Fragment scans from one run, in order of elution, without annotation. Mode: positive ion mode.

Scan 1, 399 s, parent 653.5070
m/z | 59.062 | 413.283 | 653.503
RA | 116 | 30 | 999

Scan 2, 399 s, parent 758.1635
m/z | 161.091 | 184.073 | 184.084 | 281.043 | 366.128 | 367.244 | 575.471 | 609.845
RA | 37 | 999 | 127 | 105 | 55 | 231 | 35 | 36

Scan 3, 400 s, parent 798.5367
m/z | 149.022 | 162.953 | 167.028 | 184.072 | 279.159 | 391.284 | 408.309 | 739.471 | 783.568 | 798.538
RA | 49 | 9 | 12 | 22 | 20 | 226 | 11 | 117 | 10 | 999

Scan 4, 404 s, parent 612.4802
m/z | 183.137 | 195.100 | 279.161 | 465.400 | 500.248 | 539.393 | 549.444 | 567.452 | 595.465 | 612.480
RA | 179 | 88 | 100 | 89 | 73 | 74 | 411 | 124 | 123 | 999

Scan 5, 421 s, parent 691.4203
m/z | 301.140 | 413.265 | 691.418
RA | 303 | 999 | 368

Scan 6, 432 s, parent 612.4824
m/z | 185.044 | 281.247 | 313.275 | 487.054 | 500.240 | 549.457 | 556.303 | 577.515 | 595.529 | 612.483
RA | 123 | 100 | 125 | 61 | 63 | 82 | 70 | 559 | 230 | 999

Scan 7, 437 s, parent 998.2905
m/z | 267.001 | 281.052 | 341.017 | 355.073 | 371.100 | 429.088 | 445.116 | 503.105 | 963.257 | 998.284
RA | 14 | 36 | 33 | 124 | 147 | 93 | 89 | 53 | 73 | 999

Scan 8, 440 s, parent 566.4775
m/z | 149.096 | 167.106 | 195.100 | 213.110 | 419.385 | 465.394 | 505.462 | 531.468 | 549.449 | 566.478
RA | 47 | 47 | 274 | 41 | 56 | 999 | 73 | 38 | 405 | 708

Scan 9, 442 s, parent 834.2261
m/z | 223.063 | 266.999 | 281.047 | 341.012 | 355.068 | 371.100 | 429.086 | 445.119 | 649.511 | 834.219
RA | 30 | 36 | 46 | 48 | 267 | 297 | 91 | 175 | 28 | 999

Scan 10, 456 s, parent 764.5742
m/z | 60.083 | 101.107 | 102.128 | 495.266 | 551.329 | 607.390 | 663.454 | 762.135 | 764.574
RA | 7 | 7 | 267 | 17 | 28 | 50 | 160 | 16 | 999

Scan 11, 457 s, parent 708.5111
m/z | 439.206 | 495.264 | 551.328 | 607.392 | 663.454 | 708.511
RA | 29 | 162 | 202 | 330 | 672 | 999

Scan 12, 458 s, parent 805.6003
m/z | 142.131 | 143.117 | 143.153 | 413.262 | 414.273 | 415.267 | 663.461 | 685.426 | 685.451 | 745.448
RA | 39 | 669 | 999 | 54 | 81 | 62 | 46 | 64 | 30 | 227

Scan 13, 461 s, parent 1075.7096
m/z | 413.264 | 685.436 | 1075.714
RA | 147 | 990 | 999

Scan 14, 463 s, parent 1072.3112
m/z | 341.016 | 355.069 | 371.101 | 429.088 | 445.119 | 503.107 | 664.458 | 665.459 | 1037.272 | 1072.301
RA | 31 | 108 | 108 | 75 | 75 | 34 | 63 | 45 | 88 | 999

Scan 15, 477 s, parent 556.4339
m/z | 133.087 | 177.113 | 207.032 | 283.262 | 301.139 | 327.208 | 371.225 | 413.265 | 539.407 | 539.433
RA | 377 | 135 | 114 | 152 | 137 | 143 | 999 | 201 | 321 | 183

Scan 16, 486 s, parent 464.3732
m/z | 74.098 | 149.024 | 343.018 | 363.233 | 382.398 | 429.095 | 431.090 | 447.091 | 447.116 | 464.374
RA | 556 | 19 | 33 | 40 | 32 | 45 | 58 | 17 | 102 | 999

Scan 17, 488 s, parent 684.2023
m/z | 147.062 | 207.030 | 221.084 | 266.998 | 281.050 | 341.017 | 355.070 | 429.089 | 667.448 | 684.200
RA | 10 | 18 | 37 | 14 | 24 | 125 | 79 | 217 | 10 | 999

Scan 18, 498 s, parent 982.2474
m/z | 266.999 | 281.051 | 297.084 | 341.020 | 355.069 | 371.102 | 429.089 | 445.120 | 519.135 | 982.259
RA | 13 | 29 | 15 | 37 | 119 | 151 | 72 | 103 | 20 | 999

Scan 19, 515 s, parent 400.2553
m/z | 88.113 | 311.292 | 339.967 | 340.360 | 341.105 | 381.885 | 382.324 | 383.251 | 383.326 | 400.252
RA | 999 | 66 | 53 | 30 | 33 | 32 | 75 | 54 | 28 | 864

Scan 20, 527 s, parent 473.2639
m/z | 59.063 | 88.113 | 195.064 | 301.146 | 394.874 | 412.881 | 413.264 | 414.268 | 415.275 | 473.266
RA | 148 | 27 | 27 | 40 | 37 | 28 | 320 | 59 | 33 | 999

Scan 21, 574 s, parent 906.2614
m/z | 221.084 | 281.051 | 341.018 | 355.070 | 429.088 | 503.106 | 604.539 | 605.545 | 606.550 | 906.260
RA | 26 | 33 | 37 | 97 | 152 | 16 | 21 | 35 | 42 | 999

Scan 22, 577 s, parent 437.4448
m/z | 88.113 | 149.023 | 150.025 | 217.052 | 261.042 | 377.127 | 377.199 | 378.129 | 392.285 | 437.446
RA | 164 | 103 | 43 | 191 | 337 | 999 | 61 | 75 | 155 | 153

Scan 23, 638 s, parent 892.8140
m/z | 575.388 | 592.538 | 593.539 | 604.544 | 605.540 | 610.545 | 827.665 | 857.714 | 881.755 | 892.809
RA | 38 | 77 | 86 | 46 | 29 | 28 | 128 | 137 | 26 | 999

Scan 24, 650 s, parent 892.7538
m/z | 323.098 | 575.379 | 593.548 | 605.549 | 619.562 | 815.630 | 827.661 | 845.672 | 857.708 | 875.720
RA | 151 | 302 | 209 | 119 | 95 | 91 | 999 | 89 | 978 | 212

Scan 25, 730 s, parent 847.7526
m/z | 547.468 | 548.475 | 549.483 | 550.494 | 574.487 | 575.503 | 576.507 | 578.518 | 604.543 | 847.756
RA | 69 | 147 | 23 | 33 | 23 | 84 | 197 | 62 | 41 | 999

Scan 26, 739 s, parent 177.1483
m/z | 59.052 | 98.975 | 101.097 | 119.027 | 134.094 | 149.023 | 159.034 | 159.080 | 159.137 | 162.110
RA | 999 | 336 | 216 | 144 | 55 | 213 | 66 | 68 | 77 | 87

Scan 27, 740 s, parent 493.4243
m/z | 60.083 | 102.127 | 103.088 | 103.131 | 149.022 | 329.248 | 392.292 | 433.147
RA | 25 | 999 | 24 | 225 | 25 | 25 | 26 | 22

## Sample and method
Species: Homo sapiens
Strain: HuH-7_Lok
Material: HuH-7_Lok liver cell line cells
Dose: 200 µM oleate for 24 h
Medium: delipidated serum DMEM
Genotype: PNPLA3 wild type overexpression
Treatment: BSA-oleate
Dataset: Metabolomics Workbench ST000679 - GNPS - Functional genomics study on Non Alcoholic fatty liver disease (NAFLD) - part II
MassIVE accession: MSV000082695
